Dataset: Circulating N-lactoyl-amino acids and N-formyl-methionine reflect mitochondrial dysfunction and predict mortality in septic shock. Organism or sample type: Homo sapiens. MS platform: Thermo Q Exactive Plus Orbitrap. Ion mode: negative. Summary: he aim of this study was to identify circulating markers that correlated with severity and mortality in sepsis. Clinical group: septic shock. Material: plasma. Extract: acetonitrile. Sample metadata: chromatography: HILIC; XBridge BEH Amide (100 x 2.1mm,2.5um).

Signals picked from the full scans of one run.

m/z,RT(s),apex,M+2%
376.200,264,9.1e4,-
603.273,264,7.0e4,-
307.090,264,6.2e4,-
203.051,264,5.7e4,-
242.972,264,5.7e4,-
122.024,264,5.5e4,-
94.005,264,4.9e4,-
141.023,264,4.9e4,-
429.177,264,4.2e4,-
241.145,264,4.1e4,-
147.066,265,6.8e5,-
165.005,265,6.6e5,-
142.051,265,6.3e5,-
120.038,265,5.8e5,-
261.029,265,2.9e5,-
144.030,265,2.6e5,-
138.023,265,2.0e5,-
170.068,265,1.2e5,-
922.481,265,1.1e5,-
119.039,265,1.1e5,-
121.039,265,1.0e5,-
119.031,265,9.1e4,-
204.998,265,8.2e4,-
150.023,265,8.1e4,-
303.073,265,7.2e4,-
127.015,265,6.4e4,-
341.065,265,5.4e4,-
233.026,266,2.8e5,-
212.091,266,2.1e5,-
309.086,266,1.9e5,-
174.077,266,1.6e5,-
208.935,266,1.5e5,-
225.113,266,1.3e5,-
131.084,266,1.1e5,-
235.023,266,1.0e5,-
235.073,266,1.0e5,-
156.067,266,9.5e4,-
265.019,266,9.1e4,-
170.081,266,8.9e4,-
197.049,266,7.0e4,-
187.072,266,6.3e4,-
210.932,266,6.1e4,-
155.108,266,5.6e4,-
74.962,266,5.5e4,-
157.037,266,4.6e4,-
335.162,266,4.2e4,-
317.151,266,3.7e4,-
195.064,268,3.8e5,-
212.024,268,1.3e5,-
146.082,268,1.3e5,-
172.062,268,1.2e5,-
336.061,268,1.0e5,-
219.078,268,8.0e4,-
404.048,268,7.1e4,-
257.140,268,6.7e4,-
536.134,268,3.5e4,-
134.865,268,3.4e4,-
181.037,269,4.8e5,-
99.007,269,3.1e5,-
181.010,269,2.8e5,-
300.084,269,1.2e5,-
204.971,269,1.1e5,-
209.045,269,9.4e4,-
368.072,269,6.8e4,-
200.043,269,5.6e4,-
481.208,269,5.5e4,-
286.974,269,4.3e4,-
217.108,269,3.9e4,-
430.072,269,3.7e4,-
156.965,269,3.6e4,-
101.061,270,9.8e5,-
98.025,270,6.3e5,-
381.152,270,5.3e5,-
116.973,270,2.5e5,-
312.130,270,1.8e5,-
218.020,270,1.5e5,-
182.044,270,1.5e5,-
246.981,270,1.4e5,-
242.065,270,1.2e5,-
152.996,270,1.2e5,-
309.100,270,1.1e5,-
302.055,270,9.1e4,-
118.970,270,8.1e4,-
263.013,270,6.5e4,-
141.012,270,5.2e4,-
222.937,270,5.1e4,-
328.984,270,4.6e4,-
305.024,270,4.5e4,-
280.104,270,4.2e4,-
262.955,270,4.0e4,-
211.082,271,6.7e5,4
137.036,271,5.4e5,-
282.006,271,4.9e5,-
310.119,271,3.1e5,-
143.035,271,3.0e5,-
102.056,271,2.6e5,-
283.078,271,2.6e5,-
128.035,271,2.3e5,-
111.009,271,1.9e5,-
233.057,271,1.8e5,-
293.105,271,1.8e5,-
252.089,271,1.5e5,-
249.079,271,1.4e5,-
93.046,271,1.4e5,-
223.020,271,1.3e5,-
321.100,271,1.3e5,-
255.035,271,1.2e5,-
220.083,271,1.2e5,-
194.067,271,1.1e5,-
126.056,271,1.0e5,-
567.318,271,9.1e4,-
490.129,271,8.6e4,-
239.093,271,7.2e4,-
380.137,271,6.5e4,-
297.979,271,4.8e4,-
382.136,271,4.6e4,-
339.964,271,4.2e4,-
177.058,271,3.9e4,-
74.025,272,8.8e5,-
300.113,272,2.6e5,-
525.059,272,2.2e5,39
193.035,272,1.4e5,-
138.017,272,1.3e5,-
100.077,272,1.1e5,-
215.129,272,8.0e4,-
250.987,272,7.6e4,-
231.051,272,7.0e4,-
176.057,272,6.9e4,-
379.997,272,5.5e4,-
206.002,272,5.1e4,-
236.971,272,3.9e4,-
371.105,272,3.4e4,-
279.089,274,7.8e5,-
556.149,274,4.7e5,-
278.093,274,2.1e5,-
150.040,274,2.1e5,-
185.013,274,1.9e5,-
120.997,274,1.7e5,-
235.063,274,1.3e5,-
369.134,274,1.3e5,-
132.030,274,1.3e5,-
230.047,274,1.2e5,-
188.036,274,7.9e4,-
296.099,274,7.2e4,-
638.152,274,6.3e4,-
335.650,274,5.9e4,-
547.292,274,5.8e4,-
467.156,274,5.8e4,-
578.130,274,5.6e4,-
176.994,274,4.6e4,-
155.046,274,4.0e4,-
243.099,274,3.4e4,-
77.021,275,1.0e6,-
102.020,275,9.5e5,-
222.098,275,4.3e5,-
82.030,275,3.8e5,-
365.120,275,3.2e5,-
367.136,275,2.4e5,-
88.004,275,2.3e5,-
363.124,275,2.1e5,-
340.125,275,1.3e5,-
311.062,275,1.3e5,-
285.094,275,1.2e5,-
372.097,275,1.1e5,-
637.267,275,8.4e4,-
201.038,275,7.1e4,-
262.019,275,7.1e4,-
371.149,275,6.9e4,-
318.997,275,5.7e4,-
383.168,275,5.4e4,-
257.115,275,5.3e4,-
265.056,275,3.6e4,-
606.329,275,3.4e4,-
147.030,276,3.8e5,-
194.046,276,2.2e5,-
223.009,276,1.3e5,-
100.041,276,1.2e5,-
132.997,276,1.1e5,-
213.113,276,7.7e4,-
422.065,276,5.9e4,-
310.108,276,4.9e4,-
235.046,276,3.8e4,-
157.025,277,4.9e5,-
171.041,277,3.2e5,-
211.001,277,3.0e5,-
303.669,277,2.8e5,-
113.036,277,2.4e5,-
259.013,277,2.2e5,-
302.661,277,1.8e5,-
608.345,277,5.3e4,-
195.034,277,4.6e4,-
454.050,278,1.1e6,8
239.025,278,9.9e5,-
416.011,278,4.6e5,8
412.039,278,3.6e5,-
539.139,278,3.4e5,-
434.021,278,3.3e5,-
199.084,278,2.4e5,-
215.104,278,1.9e5,-
437.035,278,1.8e5,-
